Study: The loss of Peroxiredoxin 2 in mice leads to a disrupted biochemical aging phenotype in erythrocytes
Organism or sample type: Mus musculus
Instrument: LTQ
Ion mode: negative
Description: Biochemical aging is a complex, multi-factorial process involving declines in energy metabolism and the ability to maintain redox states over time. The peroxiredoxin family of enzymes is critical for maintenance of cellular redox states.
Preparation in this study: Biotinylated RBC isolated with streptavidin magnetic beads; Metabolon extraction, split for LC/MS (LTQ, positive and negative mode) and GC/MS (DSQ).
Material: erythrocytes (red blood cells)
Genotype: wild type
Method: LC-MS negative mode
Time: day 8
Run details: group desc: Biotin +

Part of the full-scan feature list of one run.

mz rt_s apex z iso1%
275.1 34 8.5e3 1 15
335.0 34 6.7e3 - -
556.4 34 3.5e3 - -
524.9 34 2.3e3 - -
618.6 34 1.7e3 - -
520.5 34 1.6e3 - -
522.0 35 5.0e3 - -
579.1 35 1.9e3 - -
376.9 35 1.9e3 - -
338.1 35 9.2e3 - -
354.1 35 9.0e3 - -
460.6 36 7.9e3 - -
452.7 36 4.6e3 - -
558.2 36 4.4e3 - -
373.0 36 3.0e3 - -
301.0 36 2.9e3 1 26
468.7 36 2.1e3 - -
192.2 36 1.5e3 - -
285.0 36 1.4e4 1 6
231.0 36 8.7e3 - -
289.1 36 8.7e3 - -
478.5 36 6.3e3 - -
480.6 36 5.0e3 - -
484.8 36 4.9e3 - -
576.4 36 4.4e3 - -
451.8 36 4.2e3 - -
284.3 36 3.6e3 - -
442.1 36 3.3e3 - -
526.6 36 3.2e3 - -
551.9 36 3.0e3 - -
304.3 36 2.8e3 - -
782.5 36 2.7e3 - -
534.6 36 2.6e3 - -
431.9 36 2.6e3 - -
588.5 36 2.5e3 - -
315.0 36 2.3e3 - -
544.8 36 2.3e3 - -
443.1 36 2.1e3 - -
528.7 36 1.9e3 - -
402.9 36 1.8e3 - -
674.4 36 1.6e3 - -
585.2 36 1.6e3 - -
494.9 36 1.4e3 - -
327.0 36 1.4e4 - -
382.7 36 1.3e4 - -
269.0 36 1.3e4 - -
424.7 36 1.2e4 - -
552.6 36 1.1e4 - -
103.2 36 1.1e4 - -
187.1 36 1.0e4 - -
684.4 36 9.5e3 - -
111.1 36 8.8e3 - -
364.1 36 8.2e3 - -
333.9 36 6.5e3 - -
562.6 36 5.8e3 - -
392.7 36 5.7e3 - -
134.1 36 5.4e3 - -
402.6 36 4.5e3 - -
650.7 36 4.3e3 - -
387.0 36 3.9e3 - -
650.0 36 2.7e3 - -
438.8 36 2.6e3 - -
660.5 36 2.6e3 - -
553.9 36 2.5e3 - -
632.7 36 2.5e3 - -
307.0 36 2.1e3 - -
548.8 36 2.1e3 - -
487.0 36 2.0e3 - -
637.7 36 1.5e3 - -
586.0 37 7.4e3 - -
282.3 37 4.2e3 - -
454.2 37 3.9e3 - -
529.9 37 2.9e3 - -
257.3 37 2.4e3 - -
735.4 37 2.3e3 - -
500.7 37 1.6e3 - -
416.8 37 1.4e3 - -
164.2 37 8.4e3 - -
661.9 37 3.9e3 - -
760.4 37 3.1e3 - -
271.1 37 2.6e3 - -
539.6 37 2.4e3 - -
533.3 37 1.8e3 - -
401.1 37 1.6e3 - -
662.6 38 5.4e3 - -
176.2 38 4.7e3 - -
322.0 38 3.2e3 - -
878.8 38 2.3e3 - -
320.7 38 2.1e3 - -
313.1 38 1.9e3 - -
290.1 38 1.8e3 - -
798.8 38 1.8e3 - -
627.6 38 1.7e3 - -
744.1 38 1.3e3 - -
775.1 38 1.3e3 - -
388.8 38 1.0e4 - -
168.1 38 7.8e3 - -
353.2 38 5.2e3 - -
445.0 38 3.4e3 - -
299.2 38 3.2e3 - -
386.3 38 2.9e3 - -
268.2 38 2.1e3 - -
360.1 38 1.8e3 - -
294.1 38 1.6e3 - -
148.1 39 1.0e4 - -
182.0 39 9.7e3 - -
244.1 39 7.2e3 - -
230.1 39 5.9e3 - -
370.0 39 3.9e3 - -
411.0 39 3.5e3 - -
510.6 39 2.8e3 - -
239.1 39 2.7e3 - -
296.0 39 2.7e3 - -
174.1 39 2.7e3 - -
218.1 39 2.1e3 - -
247.8 39 2.1e3 - -
702.7 39 1.8e3 - -
300.1 39 1.7e3 - -
238.0 39 1.7e3 - -
574.9 39 1.5e3 - -
309.9 39 1.4e3 - -
514.5 39 1.2e4 - -
355.0 39 9.4e3 - -
340.7 39 8.2e3 - -
199.9 39 7.5e3 - -
519.3 39 7.1e3 - -
300.9 39 5.1e3 - -
436.2 39 5.0e3 - -
568.1 39 4.1e3 - -
234.1 39 4.0e3 - -
489.0 39 3.5e3 - -
406.0 39 2.7e3 - -
359.1 39 2.2e3 - -
648.7 39 2.1e3 - -
156.1 39 2.0e3 - -
379.9 39 9.2e3 - -
330.0 39 9.2e3 - -
332.1 39 3.5e3 - -
409.0 39 3.4e3 - -
159.0 40 1.3e4 - -
193.1 40 8.0e3 - -
216.3 40 4.8e3 - -
347.1 40 1.4e4 - -
131.1 40 1.1e4 - -
844.9 41 1.5e4 - -
395.7 41 1.2e4 - -
225.1 41 1.1e4 - -
282.2 41 8.6e3 - -
362.8 41 7.7e3 - -
568.7 41 1.5e4 - -
392.7 41 1.5e4 - -
504.5 41 1.4e4 - -
445.7 41 1.4e4 - -
668.2 41 1.4e4 - -
509.8 41 1.4e4 - -
477.5 41 1.3e4 - -
829.6 41 1.3e4 - -
550.8 41 1.2e4 - -
536.2 41 1.2e4 - -
834.6 41 1.2e4 - -
262.8 41 1.1e4 - -
703.6 41 9.8e3 - -
393.7 41 9.4e3 - -
503.6 41 9.2e3 - -
706.6 41 9.0e3 - -
567.2 42 1.5e4 - -
404.6 42 1.5e4 - -
624.4 42 1.4e4 - -
714.5 42 1.4e4 - -
458.0 42 1.4e4 - -
774.7 42 1.4e4 - -
417.9 42 1.4e4 - -
676.6 42 1.3e4 - -
512.5 42 1.3e4 - -
723.5 42 1.3e4 - -
920.9 42 1.3e4 - -
527.6 42 1.3e4 - -
544.8 42 1.2e4 - -
241.0 42 1.2e4 - -
384.9 42 1.2e4 - -
950.2 42 1.1e4 - -
499.8 42 1.0e4 - -
104.2 42 8.9e3 - -
108.1 42 8.3e3 - -
406.8 42 8.3e3 - -
636.3 42 1.5e4 - -
651.6 42 1.5e4 - -
646.3 42 1.4e4 - -
843.9 42 1.4e4 - -
673.4 42 1.4e4 - -
653.3 42 1.3e4 - -
674.8 42 1.3e4 - -
631.6 42 1.3e4 - -
874.8 42 1.3e4 - -
514.0 42 1.2e4 - -
784.3 42 1.2e4 - -
788.5 42 1.2e4 - -
787.6 42 1.2e4 - -
887.4 42 1.2e4 - -
873.3 42 1.2e4 - -
525.5 42 1.2e4 - -
769.8 42 1.1e4 - -
915.7 42 1.1e4 - -
665.6 42 1.1e4 - -
762.6 42 1.1e4 - -
960.2 42 1.0e4 - -
918.1 42 1.0e4 - -
208.0 42 9.7e3 - -
884.1 42 9.6e3 - -
227.1 42 9.2e3 - -
320.8 42 8.7e3 - -
795.6 42 8.4e3 - -
943.3 42 8.4e3 - -
636.9 42 1.5e4 - -
390.9 42 1.5e4 - -
717.8 42 1.5e4 - -
798.0 42 1.4e4 - -
701.5 42 1.4e4 - -
330.7 42 1.4e4 - -
168.2 42 1.4e4 - -
758.3 42 1.4e4 - -
444.5 42 1.4e4 - -
839.3 42 1.3e4 - -
764.9 42 1.3e4 - -
792.4 42 1.3e4 - -
745.6 42 1.3e4 - -
779.8 42 1.3e4 - -
272.0 42 1.3e4 - -
716.3 42 1.3e4 - -
609.6 42 1.2e4 - -
735.7 42 1.2e4 - -
737.6 42 1.2e4 - -
473.6 42 1.1e4 - -
728.4 42 1.1e4 - -
926.8 42 1.0e4 - -
116.1 42 1.0e4 - -
364.2 42 8.7e3 - -
464.9 42 8.6e3 - -
290.0 42 7.4e3 - -
536.7 43 1.5e4 - -
855.9 43 1.5e4 - -
662.6 43 1.5e4 - -
746.1 43 1.4e4 - -
715.3 43 1.4e4 - -
722.9 43 1.4e4 - -
854.9 43 1.4e4 - -
669.9 43 1.4e4 - -
696.8 43 1.4e4 - -
767.8 43 1.3e4 - -
808.0 43 1.3e4 - -
831.8 43 1.3e4 - -
705.5 43 1.3e4 - -
522.0 43 1.3e4 - -
535.8 43 1.2e4 - -
755.4 43 1.2e4 - -
845.4 43 1.2e4 - -
862.8 43 1.2e4 - -
839.8 43 1.2e4 - -
670.9 43 1.1e4 - -
838.5 43 1.1e4 - -
643.2 43 1.0e4 - -
802.7 43 1.0e4 - -
367.7 43 7.8e3 - -
853.2 43 6.6e3 - -
416.2 43 1.5e4 - -
830.3 43 1.5e4 - -
498.6 43 1.4e4 - -
700.7 43 1.4e4 - -
843.1 43 1.3e4 - -
894.6 43 1.3e4 - -
492.8 43 1.3e4 - -
750.7 43 1.2e4 - -
810.2 43 1.1e4 - -
783.8 43 1.0e4 - -
771.9 43 9.9e3 - -
847.1 43 9.1e3 - -
748.2 44 1.4e4 - -
572.7 44 1.3e4 - -
861.5 44 1.3e4 - -
869.1 44 1.2e4 - -
345.8 44 1.2e4 - -
550.4 44 1.1e4 - -
429.0 44 1.1e4 - -
266.2 44 9.2e3 - -
761.2 44 8.4e3 - -
458.8 44 8.0e3 - -
200.3 45 7.4e3 - -
178.1 45 5.4e3 - -
249.1 45 6.4e3 - -
174.2 45 5.1e3 - -
342.0 45 4.0e3 - -
201.1 45 3.9e3 - -
238.0 45 3.9e3 - -
341.0 45 3.9e3 - -
257.2 45 3.3e3 - -
435.5 45 1.9e3 - -
214.2 46 4.4e3 - -
376.2 46 3.9e3 - -
415.3 46 2.7e3 - -
401.1 46 8.0e3 1 21
377.1 46 6.5e3 - -
155.1 46 5.2e3 - -
182.2 46 3.2e3 - -
220.1 46 2.9e3 - -
279.2 46 2.0e3 - -
126.2 46 2.0e3 - -
338.2 46 1.8e3 - -
114.2 47 7.8e3 - -
176.0 47 2.6e3 - -
390.1 47 1.5e3 - -
250.1 47 1.4e3 - -
134.5 47 9.8e3 - -
400.1 47 3.3e3 - -
156.2 47 2.2e3 - -
142.2 47 2.1e3 - -
501.4 48 1.8e3 - -
253.2 48 9.0e3 - -
301.4 48 2.0e3 - -
331.0 48 1.3e3 - -
212.1 49 2.9e3 - -
230.0 49 7.5e3 - -
312.0 49 6.4e3 1 25
264.1 49 5.0e3 - -
457.1 49 4.6e3 - -
275.9 49 2.1e3 - -
330.2 49 2.0e3 - -
310.9 49 1.7e3 - -
274.9 50 1.8e3 - -
327.0 50 1.5e3 - -
333.3 50 1.4e3 - -
175.0 50 9.6e3 - -
244.2 50 3.3e3 - -
196.0 50 2.9e3 - -
192.1 50 1.6e3 - -
252.4 50 1.6e3 - -
316.4 50 1.4e3 - -
299.2 51 1.4e3 - -
267.1 51 3.1e3 - -
351.1 51 3.0e3 - -
360.2 51 2.0e3 - -
144.3 52 3.6e3 - -
524.2 52 1.5e3 - -
286.3 52 1.5e3 - -
350.5 52 1.3e3 - -
278.3 52 1.3e3 - -
643.1 53 4.0e3 1 19
558.1 53 2.0e3 1 24
326.3 53 1.5e3 - -
285.3 54 2.4e3 - -
194.0 55 1.5e3 - -
344.5 55 1.5e3 - -
295.2 56 1.4e3 - -
263.9 57 1.2e4 - -
263.3 57 3.3e3 - -
224.1 57 2.9e3 - -
247.9 57 2.6e3 - -
543.8 57 1.3e3 - -
273.0 57 1.4e3 - -
259.0 58 1.4e3 - -
202.2 58 2.3e3 - -
596.2 59 1.3e3 - -
117.1 60 9.3e3 - -
189.0 60 5.1e3 - -
266.3 60 1.4e3 - -
228.5 61 2.6e3 - -
244.9 61 4.8e3 - -
320.5 61 2.4e3 - -
434.1 61 1.7e3 1 28
144.3 62 3.7e3 - -
244.1 62 1.5e3 - -
200.2 63 2.8e3 - -
260.9 63 1.9e3 - -
272.5 63 1.6e3 - -
192.1 63 1.4e3 - -
344.4 63 1.4e3 - -
224.1 63 3.4e3 - -
102.2 65 3.2e3 - -
286.3 65 1.3e3 - -
302.8 66 1.2e4 1 32
325.2 66 4.3e3 1 22
209.0 66 2.5e3 - -
251.0 66 2.1e3 - -
341.0 66 2.0e3 - -
280.6 66 1.7e3 - -
343.1 66 1.6e3 - -
663.0 66 1.5e3 1 39
167.1 67 7.7e3 - -
631.0 67 2.3e3 1 36
247.0 67 1.5e3 - -
194.1 67 1.5e3 - -
235.0 67 2.1e3 - -
156.2 67 2.0e3 - -
422.9 67 1.4e3 - -
515.1 67 1.4e3 - -
148.2 68 7.2e3 - -
338.1 68 3.3e3 - -
316.6 68 2.0e3 - -
274.9 68 1.6e3 - -
220.2 68 1.5e3 - -
498.9 68 1.3e3 1 41
